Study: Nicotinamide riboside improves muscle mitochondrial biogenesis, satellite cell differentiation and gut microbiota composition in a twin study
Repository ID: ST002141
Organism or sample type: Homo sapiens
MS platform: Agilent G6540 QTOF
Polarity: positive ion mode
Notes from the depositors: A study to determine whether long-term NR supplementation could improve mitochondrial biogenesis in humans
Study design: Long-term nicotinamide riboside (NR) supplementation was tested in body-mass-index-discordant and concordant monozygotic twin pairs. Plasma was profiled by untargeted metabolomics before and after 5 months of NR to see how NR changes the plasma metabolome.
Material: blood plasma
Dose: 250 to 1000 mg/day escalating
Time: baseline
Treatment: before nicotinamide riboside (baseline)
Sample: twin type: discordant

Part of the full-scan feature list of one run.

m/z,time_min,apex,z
237.232,7.26,6.0e2,-
157.170,7.27,5.9e2,-
103.050,7.27,4.6e2,-
123.085,7.28,1.1e3,-
322.283,7.28,5.5e2,-
615.489,7.28,4.3e2,-
129.102,7.29,1.2e3,-
347.137,7.29,7.8e2,-
349.136,7.29,6.3e2,-
707.490,7.29,5.8e2,-
84.080,7.30,1.4e3,-
90.935,7.30,4.2e2,-
333.299,7.30,4.1e2,-
198.159,7.30,4.1e2,-
428.383,7.30,4.0e2,-
300.203,7.30,3.7e2,-
212.144,7.31,6.9e2,-
413.265,7.31,6.0e2,-
311.314,7.31,4.9e2,-
199.132,7.32,7.1e2,-
538.537,7.32,4.5e2,-
255.155,7.32,4.2e2,-
243.287,7.33,7.5e2,-
239.149,7.33,5.9e2,-
358.371,7.33,4.3e2,-
226.159,7.34,6.7e2,-
137.071,7.34,5.6e2,-
145.076,7.35,4.5e2,-
210.161,7.35,4.2e2,-
70.065,7.36,7.2e2,-
628.497,7.36,3.9e2,-
226.182,7.37,5.3e2,-
644.494,7.37,3.8e2,-
97.969,7.38,4.5e2,-
114.054,7.38,4.4e2,-
287.889,7.38,4.2e2,-
184.986,7.39,7.2e2,-
227.177,7.40,8.5e2,-
279.160,7.40,4.8e2,-
398.372,7.40,3.8e2,-
172.956,7.41,7.9e2,-
105.954,7.42,1.4e3,-
244.190,7.42,7.5e2,-
336.321,7.42,6.9e2,-
141.959,7.43,1.5e3,-
227.173,7.43,7.2e2,-
168.123,7.43,6.5e2,-
571.460,7.43,3.8e2,-
185.128,7.43,3.7e2,-
174.954,7.44,5.3e2,-
157.170,7.45,5.9e2,-
346.010,7.45,4.7e2,-
322.287,7.45,4.3e2,-
276.120,7.46,1.0e3,-
199.130,7.46,6.2e2,-
308.291,7.46,3.8e2,-
183.988,7.47,6.0e2,-
222.113,7.48,9.5e2,-
142.096,7.48,4.6e2,-
132.102,7.49,1.3e3,-
125.985,7.49,6.1e2,-
336.326,7.49,5.6e2,-
316.320,7.49,5.1e2,-
266.225,7.49,4.4e2,-
226.159,7.50,6.9e2,-
203.064,7.50,6.5e2,-
311.314,7.50,4.9e2,-
395.357,7.51,5.4e2,-
64.016,7.53,1.3e3,-
208.133,7.53,7.0e2,-
181.988,7.53,6.8e2,-
148.113,7.53,5.1e2,-
90.935,7.53,5.1e2,-
428.336,7.54,5.5e2,-
140.961,7.54,5.4e2,-
279.161,7.54,4.1e2,-
147.057,7.55,5.2e2,-
199.135,7.55,4.3e2,-
369.382,7.55,4.3e2,-
355.012,7.56,1.0e3,-
364.342,7.56,8.7e2,-
168.122,7.56,6.4e2,-
377.327,7.56,4.8e2,-
239.148,7.56,4.7e2,-
325.204,7.56,4.1e2,-
378.323,7.56,3.9e2,-
225.131,7.57,7.9e2,-
357.008,7.57,7.8e2,-
239.016,7.60,1.2e3,-
193.142,7.60,6.6e2,-
112.006,7.60,5.8e2,-
223.990,7.60,5.7e2,-
571.456,7.60,4.4e2,-
311.314,7.60,4.4e2,-
469.390,7.60,4.0e2,-
350.015,7.61,1.0e3,-
197.990,7.61,5.8e2,-
111.009,7.61,5.2e2,-
307.003,7.61,4.0e2,-
210.160,7.62,5.5e2,-
151.996,7.63,4.4e2,-
358.092,7.63,3.9e2,-
203.006,7.63,3.7e2,-
123.055,7.64,3.8e2,-
141.959,7.65,1.1e3,-
110.060,7.65,3.7e2,-
199.129,7.66,6.0e2,-
266.222,7.66,4.6e2,-
195.185,7.66,4.5e2,-
182.985,7.68,1.3e3,-
212.147,7.68,4.7e2,-
358.367,7.68,4.2e2,-
675.675,7.68,3.9e2,-
351.015,7.69,1.6e3,-
237.231,7.69,6.5e2,-
439.380,7.69,6.3e2,-
614.484,7.70,9.2e2,-
371.000,7.70,7.9e2,-
272.233,7.70,6.4e2,-
111.055,7.70,4.7e2,-
425.366,7.71,4.5e2,-
308.294,7.72,6.4e2,-
115.085,7.72,3.8e2,-
251.183,7.73,5.3e2,-
156.077,7.74,4.8e2,-
203.063,7.74,4.3e2,-
212.141,7.75,6.5e2,-
103.050,7.75,6.0e2,-
139.049,7.75,4.2e2,-
384.347,7.76,1.1e3,-
244.191,7.76,9.3e2,-
664.457,7.76,9.0e2,-
112.039,7.76,4.5e2,-
124.039,7.77,5.2e2,-
276.194,7.78,8.9e2,-
413.265,7.78,4.2e2,-
208.134,7.82,6.0e2,-
195.187,7.82,6.0e2,-
226.181,7.82,5.1e2,-
428.338,7.83,6.0e2,-
453.396,7.84,5.2e2,-
378.322,7.84,4.5e2,-
340.352,7.84,4.1e2,-
212.169,7.84,4.1e2,-
347.019,7.84,3.7e2,-
167.013,7.85,7.7e2,-
225.133,7.85,6.2e2,-
137.070,7.85,4.5e2,-
358.095,7.85,4.3e2,-
123.085,7.86,7.0e2,-
322.287,7.86,5.2e2,-
279.159,7.86,4.8e2,-
325.202,7.86,4.2e2,-
243.289,7.87,5.8e2,-
336.326,7.87,5.4e2,-
111.055,7.87,4.9e2,-
143.118,7.88,7.3e2,-
316.321,7.89,4.0e2,-
123.056,7.90,6.0e2,-
708.508,7.90,5.5e2,-
282.279,7.90,4.8e2,-
212.139,7.90,3.9e2,-
241.032,7.91,2.1e3,-
364.341,7.91,7.1e2,-
199.129,7.92,6.4e2,-
199.143,7.92,4.7e2,-
146.082,7.92,4.0e2,-
166.122,7.93,4.3e2,-
366.909,7.94,9.5e2,-
313.869,7.94,6.3e2,-
346.010,7.94,5.0e2,-
676.679,7.94,4.8e2,-
527.434,7.94,4.8e2,-
124.039,7.94,4.5e2,-
157.169,7.94,4.4e2,-
382.883,7.95,1.5e3,-
284.295,7.95,1.2e3,1
142.939,7.95,1.1e3,-
308.914,7.95,9.1e2,-
284.916,7.95,8.6e2,-
381.876,7.95,8.2e2,-
496.420,7.95,7.8e2,-
387.839,7.95,6.3e2,-
675.680,7.95,5.9e2,-
226.161,7.95,5.1e2,-
112.039,7.95,5.1e2,-
59.060,7.95,5.0e2,-
507.786,7.95,4.8e2,-
565.567,7.95,4.5e2,-
235.095,7.96,6.2e2,-
262.890,7.96,5.9e2,-
229.198,7.96,4.9e2,-
236.949,7.96,4.7e2,-
147.077,7.96,4.3e2,-
122.054,7.97,1.1e3,-
234.949,7.97,8.2e2,-
537.535,7.97,7.4e2,-
312.361,7.97,4.9e2,-
484.801,7.97,4.5e2,-
202.998,7.98,4.1e2,-
182.985,7.99,1.1e3,-
243.287,8.00,4.8e2,-
272.231,8.00,4.1e2,-
227.174,8.01,6.3e2,-
336.320,8.01,5.9e2,-
358.368,8.02,5.3e2,-
239.081,8.02,5.2e2,-
203.063,8.03,1.1e3,-
152.118,8.03,9.6e2,-
218.976,8.03,5.5e2,-
384.400,8.03,5.1e2,-
325.205,8.03,4.2e2,-
225.128,8.04,4.8e2,-
162.126,8.05,4.4e2,-
428.336,8.05,4.2e2,-
313.877,8.05,4.0e2,-
251.185,8.05,3.8e2,-
237.233,8.06,6.5e2,-
199.129,8.06,6.2e2,-
284.297,8.09,7.5e2,-
237.231,8.09,5.5e2,-
222.111,8.10,7.6e2,-
437.345,8.10,5.5e2,-
157.133,8.10,4.4e2,-
675.674,8.10,3.7e2,-
218.980,8.11,1.1e3,-
168.123,8.11,6.7e2,-
212.143,8.11,6.1e2,-
142.097,8.11,5.8e2,-
242.221,8.11,4.2e2,-
104.071,8.12,1.2e3,-
193.975,8.12,9.6e2,-
312.358,8.13,4.8e2,-
584.472,8.13,3.7e2,-
84.959,8.14,1.5e3,-
323.932,8.14,1.3e3,-
64.016,8.14,1.3e3,-
448.833,8.14,1.2e3,-
382.379,8.14,1.2e3,-
386.863,8.14,7.6e2,-
427.891,8.14,5.5e2,-
145.076,8.14,5.2e2,-
259.941,8.14,4.6e2,-
157.169,8.14,4.2e2,-
359.902,8.15,1.4e3,-
448.836,8.15,1.3e3,-
282.905,8.15,1.2e3,-
344.876,8.15,1.2e3,-
578.791,8.15,6.4e2,-
188.918,8.15,4.9e2,-
454.852,8.15,4.8e2,-
422.836,8.15,4.8e2,-
552.792,8.15,4.4e2,-
318.876,8.16,1.8e3,-
385.901,8.16,9.8e2,-
516.823,8.16,6.4e2,-
245.916,8.16,5.6e2,-
307.915,8.18,8.2e2,-
266.223,8.18,4.0e2,-
350.892,8.19,8.3e2,-
123.055,8.19,5.0e2,-
679.512,8.19,3.8e2,-
211.002,8.22,5.6e2,-
243.286,8.22,5.5e2,-
350.895,8.22,4.1e2,-
311.313,8.23,6.4e2,-
271.916,8.23,6.2e2,-
322.286,8.23,5.8e2,-
237.232,8.24,7.7e2,-
413.268,8.24,4.3e2,-
584.470,8.25,5.4e2,-
556.442,8.25,5.4e2,-
226.181,8.25,5.3e2,-
308.292,8.25,4.2e2,-
203.064,8.28,4.8e2,-
103.050,8.28,4.4e2,-
235.000,8.29,1.3e3,-
195.184,8.29,6.5e2,-
279.160,8.29,5.9e2,-
658.508,8.29,5.4e2,-
123.085,8.30,5.0e2,-
312.363,8.30,4.8e2,-
307.914,8.31,3.7e2,-
147.056,8.32,4.6e2,-
137.070,8.33,4.3e2,-
294.205,8.33,4.2e2,-
152.948,8.34,9.1e2,-
225.131,8.34,6.9e2,-
439.382,8.35,5.3e2,-
527.436,8.35,5.1e2,-
377.326,8.35,4.1e2,-
226.157,8.37,7.2e2,-
308.294,8.38,4.0e2,-
199.134,8.39,6.9e2,-
136.931,8.39,4.8e2,-
378.982,8.40,1.1e3,-
272.231,8.40,4.5e2,-
239.145,8.40,4.3e2,-
165.111,8.41,5.3e2,-
395.355,8.41,5.3e2,-
538.536,8.41,4.1e2,-
212.141,8.41,3.8e2,-
311.314,8.42,3.8e2,-
565.569,8.43,4.8e2,-
336.324,8.44,6.4e2,-
384.406,8.44,5.8e2,-
556.437,8.44,5.0e2,-
124.039,8.44,4.2e2,-
208.135,8.46,6.3e2,-
358.367,8.46,5.1e2,-
226.177,8.47,4.4e2,-
229.199,8.48,4.4e2,-
369.385,8.48,4.0e2,-
168.122,8.49,5.9e2,-
340.349,8.49,4.7e2,-
708.510,8.50,7.1e2,-
157.170,8.50,6.7e2,-
129.103,8.51,4.5e2,-
181.133,8.51,3.9e2,-
225.131,8.52,5.7e2,-
584.472,8.52,4.9e2,-
393.291,8.52,4.6e2,-
271.919,8.53,4.1e2,-
675.677,8.54,4.0e2,-
243.288,8.55,5.4e2,-
413.265,8.55,5.0e2,-
384.400,8.56,6.2e2,-
395.360,8.56,4.1e2,-
437.349,8.57,5.8e2,-
103.050,8.57,4.6e2,-
271.916,8.58,3.8e2,-
227.174,8.59,6.6e2,-
512.416,8.60,7.4e2,-
275.932,8.60,4.3e2,-
322.286,8.60,3.8e2,-
115.087,8.61,3.8e2,-
438.379,8.63,1.3e3,-
239.150,8.63,5.2e2,-
199.132,8.64,5.8e2,-
123.085,8.65,1.1e3,-
111.055,8.65,4.3e2,-
284.297,8.66,7.9e2,-
212.144,8.66,5.2e2,-
226.178,8.66,3.7e2,-
139.122,8.67,1.1e3,-
208.133,8.67,6.4e2,-
395.356,8.67,4.5e2,-
340.350,8.67,4.0e2,-
540.447,8.68,5.6e2,-
527.437,8.69,4.1e2,-
600.464,8.69,4.1e2,-
211.002,8.70,4.4e2,-
308.293,8.70,4.2e2,-
272.234,8.70,3.9e2,-
565.568,8.71,5.8e2,-
147.055,8.72,5.1e2,-
165.112,8.72,4.8e2,-
614.484,8.73,6.9e2,-
325.203,8.73,4.3e2,-
166.122,8.74,4.3e2,-
181.169,8.74,4.2e2,-
133.075,8.74,3.9e2,-
244.191,8.75,8.0e2,-
195.187,8.75,6.7e2,-
658.511,8.75,6.4e2,-
123.055,8.75,4.7e2,-
136.931,8.75,4.6e2,-
143.116,8.75,4.3e2,-
497.425,8.75,4.1e2,-
408.368,8.76,7.4e2,-
395.358,8.76,6.1e2,-
112.040,8.76,5.9e2,-
316.322,8.76,5.2e2,-
358.367,8.76,4.1e2,-
227.159,8.77,6.6e2,-
322.284,8.77,3.9e2,-
312.363,8.80,5.4e2,-
512.416,8.81,7.7e2,-
556.443,8.81,6.0e2,-
600.467,8.81,4.9e2,-
413.266,8.82,7.7e2,-
129.102,8.83,6.6e2,-
145.076,8.83,5.4e2,-
193.973,8.84,5.4e2,-
261.961,8.84,4.1e2,-
214.254,8.84,3.9e2,-
123.084,8.85,7.3e2,-
325.201,8.85,4.5e2,-
223.116,8.85,3.8e2,-
124.039,8.86,3.9e2,-
227.175,8.87,6.5e2,-
226.160,8.88,6.3e2,-
364.340,8.88,6.0e2,-
139.050,8.88,4.4e2,-
255.945,8.88,4.2e2,-
428.338,8.89,5.4e2,-
229.197,8.89,5.1e2,-
284.294,8.90,8.2e2,-
350.323,8.90,6.2e2,-
496.419,8.91,5.9e2,-
